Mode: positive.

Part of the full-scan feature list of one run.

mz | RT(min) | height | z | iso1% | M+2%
102.090 | 5.04 | 8.1e0 | - | - | -
112.014 | 5.05 | 1.7e1 | - | - | -
311.134 | 5.05 | 1.1e1 | - | - | -
348.082 | 5.08 | 4.5e1 | - | - | -
112.959 | 5.08 | 1.2e1 | - | - | -
186.958 | 5.10 | 3.3e1 | - | - | -
478.112 | 5.11 | 1.8e1 | - | - | -
177.059 | 5.11 | 1.7e1 | - | - | -
117.964 | 5.12 | 6.1e0 | - | - | -
112.017 | 5.13 | 2.9e1 | - | - | -
100.509 | 5.13 | 1.4e1 | - | - | -
191.146 | 5.13 | 3.9e1 | - | - | -
133.105 | 5.13 | 3.1e1 | - | - | -
169.979 | 5.13 | 1.7e1 | - | - | -
171.996 | 5.13 | 1.6e1 | - | - | -
641.190 | 5.14 | 1.5e1 | - | - | -
358.263 | 5.14 | 1.1e1 | - | - | -
757.196 | 5.14 | 9.1e0 | - | - | -
145.937 | 5.15 | 1.4e1 | - | - | -
139.982 | 5.15 | 1.1e1 | - | - | -
182.980 | 5.16 | 1.4e1 | - | - | -
114.974 | 5.16 | 1.1e1 | - | - | -
156.966 | 5.16 | 1.0e1 | - | - | -
800.183 | 5.17 | 3.7e1 | - | - | -
609.172 | 5.17 | 1.1e1 | - | - | -
611.193 | 5.17 | 7.1e0 | - | - | -
187.963 | 5.17 | 4.6e0 | - | - | -
102.091 | 5.18 | 5.1e0 | - | - | -
656.188 | 5.19 | 2.1e1 | - | - | -
158.004 | 5.19 | 1.4e1 | - | - | -
110.021 | 5.19 | 1.3e1 | - | - | -
117.938 | 5.19 | 1.1e1 | - | - | -
671.199 | 5.19 | 9.1e0 | - | - | -
130.010 | 5.19 | 6.1e0 | - | - | -
655.203 | 5.20 | 2.6e1 | - | - | -
139.991 | 5.20 | 1.1e1 | - | - | -
357.134 | 5.21 | 3.0e1 | - | - | -
748.247 | 5.22 | 6.1e0 | - | - | -
449.103 | 5.22 | 2.9e1 | - | - | -
263.976 | 5.22 | 2.9e1 | - | - | -
105.033 | 5.23 | 1.8e1 | - | - | -
123.047 | 5.23 | 1.8e1 | - | - | -
452.007 | 5.24 | 1.3e1 | - | - | -
611.170 | 5.25 | 1.1e1 | - | - | -
169.984 | 5.27 | 1.5e1 | - | - | -
496.528 | 5.28 | 1.8e1 | - | - | -
757.202 | 5.29 | 3.9e1 | - | - | -
1532.331 | 5.29 | 3.5e1 | - | - | -
1533.310 | 5.29 | 2.6e1 | 1 | 62 | -
508.119 | 5.29 | 1.8e1 | - | - | -
983.267 | 5.29 | 1.5e1 | - | - | -
156.972 | 5.29 | 1.2e1 | - | - | -
793.103 | 5.29 | 4.6e0 | - | - | -
493.671 | 5.30 | 2.8e1 | - | - | -
636.049 | 5.31 | 1.3e1 | - | - | -
589.096 | 5.31 | 3.2e1 | - | - | -
100.510 | 5.31 | 1.1e1 | - | - | -
1039.681 | 5.31 | 1.0e1 | - | - | -
111.022 | 5.32 | 4.5e1 | - | - | -
594.076 | 5.33 | 9.0e0 | - | - | -
536.267 | 5.34 | 1.1e1 | - | - | -
133.099 | 5.35 | 2.1e1 | - | - | -
111.522 | 5.35 | 5.1e0 | - | - | -
115.962 | 5.36 | 1.5e1 | - | - | -
815.190 | 5.38 | 2.5e1 | - | - | -
520.244 | 5.38 | 2.1e1 | - | - | -
111.985 | 5.40 | 1.8e1 | - | - | -
241.891 | 5.40 | 1.0e1 | - | - | -
112.017 | 5.41 | 2.5e1 | - | - | -
449.119 | 5.41 | 2.7e1 | - | - | -
145.935 | 5.41 | 1.1e1 | - | - | -
853.230 | 5.41 | 7.1e0 | - | - | -
851.250 | 5.41 | 5.1e0 | - | - | -
111.989 | 5.43 | 1.8e1 | - | - | -
625.209 | 5.45 | 8.1e0 | - | - | -
642.196 | 5.45 | 6.1e0 | - | - | -
159.961 | 5.46 | 1.1e1 | - | - | -
491.123 | 5.47 | 4.3e1 | - | - | -
169.981 | 5.47 | 1.8e1 | - | - | -
114.977 | 5.47 | 9.7e0 | - | - | -
175.147 | 5.49 | 2.9e1 | - | - | -
867.219 | 5.49 | 4.1e0 | - | - | -
441.212 | 5.50 | 1.6e1 | - | - | -
823.243 | 5.50 | 7.1e0 | - | - | -
963.272 | 5.50 | 2.1e1 | - | - | -
711.210 | 5.51 | 2.4e1 | - | - | -
479.133 | 5.51 | 2.0e1 | - | - | -
343.116 | 5.51 | 7.1e0 | - | - | -
171.994 | 5.52 | 1.5e1 | - | - | -
671.192 | 5.53 | 4.2e1 | - | - | -
755.253 | 5.53 | 3.0e1 | - | - | -
771.224 | 5.54 | 3.7e1 | - | - | -
641.190 | 5.54 | 1.9e1 | - | - | -
514.135 | 5.54 | 1.6e1 | - | - | -
156.967 | 5.56 | 1.6e1 | - | - | -
114.972 | 5.56 | 1.1e1 | - | - | -
817.263 | 5.56 | 9.1e0 | - | - | -
741.193 | 5.57 | 1.2e1 | - | - | -
683.165 | 5.58 | 9.1e0 | - | - | -
115.970 | 5.59 | 1.3e1 | - | - | -
139.991 | 5.59 | 1.1e1 | - | - | -
639.188 | 5.59 | 5.1e0 | - | - | -
186.962 | 5.59 | 4.3e1 | - | - | -
505.173 | 5.59 | 4.1e0 | - | - | -
110.021 | 5.60 | 1.7e1 | - | - | -
100.507 | 5.61 | 1.2e1 | - | - | -
184.990 | 5.61 | 1.2e1 | - | - | -
111.522 | 5.61 | 1.0e1 | - | - | -
165.991 | 5.61 | 5.1e0 | - | - | -
143.044 | 5.61 | 5.1e0 | - | - | -
117.957 | 5.62 | 9.1e0 | - | - | -
720.229 | 5.63 | 4.7e1 | - | - | -
158.003 | 5.63 | 1.9e1 | - | - | -
130.011 | 5.63 | 9.1e0 | - | - | -
113.015 | 5.64 | 6.1e0 | - | - | -
745.236 | 5.64 | 5.1e0 | - | - | -
115.964 | 5.65 | 1.6e1 | - | - | -
169.982 | 5.66 | 1.8e1 | - | - | -
171.995 | 5.66 | 1.0e1 | - | - | -
111.517 | 5.66 | 6.1e0 | - | - | -
766.312 | 5.67 | 1.9e1 | - | - | -
568.190 | 5.68 | 2.8e1 | - | - | -
159.970 | 5.68 | 1.3e1 | - | - | -
429.136 | 5.68 | 1.1e1 | - | - | -
102.092 | 5.68 | 8.1e0 | - | - | -
111.525 | 5.68 | 7.9e0 | - | - | -
130.006 | 5.68 | 8.5e0 | - | - | -
186.958 | 5.69 | 4.7e1 | - | - | -
112.020 | 5.69 | 2.7e1 | - | - | -
258.885 | 5.69 | 6.1e0 | - | - | -
158.010 | 5.71 | 1.6e1 | - | - | -
742.167 | 5.71 | 1.5e1 | - | - | -
423.174 | 5.71 | 7.1e0 | - | - | -
114.973 | 5.72 | 1.2e1 | - | - | -
772.232 | 5.73 | 4.2e1 | - | - | -
111.987 | 5.73 | 2.3e1 | - | - | -
461.209 | 5.76 | 2.1e1 | - | - | -
112.016 | 5.77 | 2.9e1 | - | - | -
169.980 | 5.77 | 1.9e1 | - | - | -
1050.599 | 5.77 | 6.1e0 | - | - | -
171.994 | 5.78 | 1.7e1 | - | - | -
100.509 | 5.79 | 1.7e1 | - | - | -
154.990 | 5.80 | 1.8e1 | - | - | -
1054.444 | 5.80 | 6.1e0 | - | - | -
142.970 | 5.82 | 7.6e0 | - | - | -
1048.574 | 5.83 | 3.9e1 | - | - | -
468.249 | 5.83 | 2.9e1 | - | - | -
1125.291 | 5.83 | 1.0e1 | - | - | -
156.969 | 5.84 | 8.1e0 | - | - | -
111.522 | 5.86 | 8.1e0 | - | - | -
114.969 | 5.87 | 1.1e1 | - | - | -
111.986 | 5.88 | 1.4e1 | - | - | -
115.965 | 5.89 | 2.3e1 | - | - | -
1493.528 | 5.89 | 5.1e0 | - | - | -
832.238 | 5.90 | 1.7e1 | - | - | -
1310.266 | 5.91 | 2.1e1 | - | - | -
1476.834 | 5.91 | 1.2e1 | - | - | -
182.959 | 5.93 | 5.1e0 | - | - | -
687.199 | 5.96 | 2.6e1 | - | - | -
703.264 | 5.96 | 1.4e1 | - | - | -
110.019 | 5.96 | 2.0e1 | - | - | -
145.928 | 5.97 | 1.2e1 | - | - | -
143.957 | 5.98 | 1.1e1 | - | - | -
470.113 | 6.01 | 1.1e1 | - | - | -
930.292 | 6.01 | 5.1e0 | - | - | -
186.961 | 6.04 | 4.7e1 | - | - | -
111.522 | 6.04 | 9.2e0 | - | - | -
158.007 | 6.05 | 1.9e1 | - | - | -
776.216 | 6.05 | 1.6e1 | - | - | -
100.511 | 6.05 | 1.5e1 | - | - | -
632.177 | 6.05 | 1.2e1 | - | - | -
114.974 | 6.05 | 1.2e1 | - | - | -
925.306 | 6.05 | 9.1e0 | - | - | -
102.093 | 6.06 | 8.1e0 | - | - | -
807.330 | 6.07 | 1.4e1 | - | - | -
141.002 | 6.07 | 6.1e0 | - | - | -
527.173 | 6.08 | 1.4e1 | - | - | -
1462.181 | 6.08 | 1.4e1 | - | - | -
111.982 | 6.09 | 2.4e1 | - | - | -
149.953 | 6.09 | 8.2e0 | - | - | -
112.016 | 6.10 | 2.9e1 | - | - | -
171.993 | 6.10 | 1.4e1 | - | - | -
159.967 | 6.13 | 1.7e1 | - | - | -
112.959 | 6.13 | 1.3e1 | - | - | -
154.994 | 6.15 | 1.9e1 | - | - | -
158.007 | 6.15 | 1.3e1 | - | - | -
143.955 | 6.15 | 1.2e1 | - | - | -
258.888 | 6.15 | 9.1e0 | - | - | -
1123.092 | 6.17 | 9.5e0 | - | - | -
115.967 | 6.18 | 1.7e1 | - | - | -
258.894 | 6.19 | 1.0e1 | - | - | -
126.961 | 6.21 | 6.1e0 | - | - | -
115.079 | 6.22 | 1.4e1 | - | - | -
114.972 | 6.22 | 1.4e1 | - | - | -
661.294 | 6.23 | 1.4e1 | - | - | -
129.957 | 6.24 | 5.1e0 | - | - | -
227.030 | 6.24 | 1.7e1 | - | - | -
143.959 | 6.24 | 1.3e1 | - | - | -
100.508 | 6.24 | 1.2e1 | - | - | -
112.521 | 6.25 | 6.1e0 | - | - | -
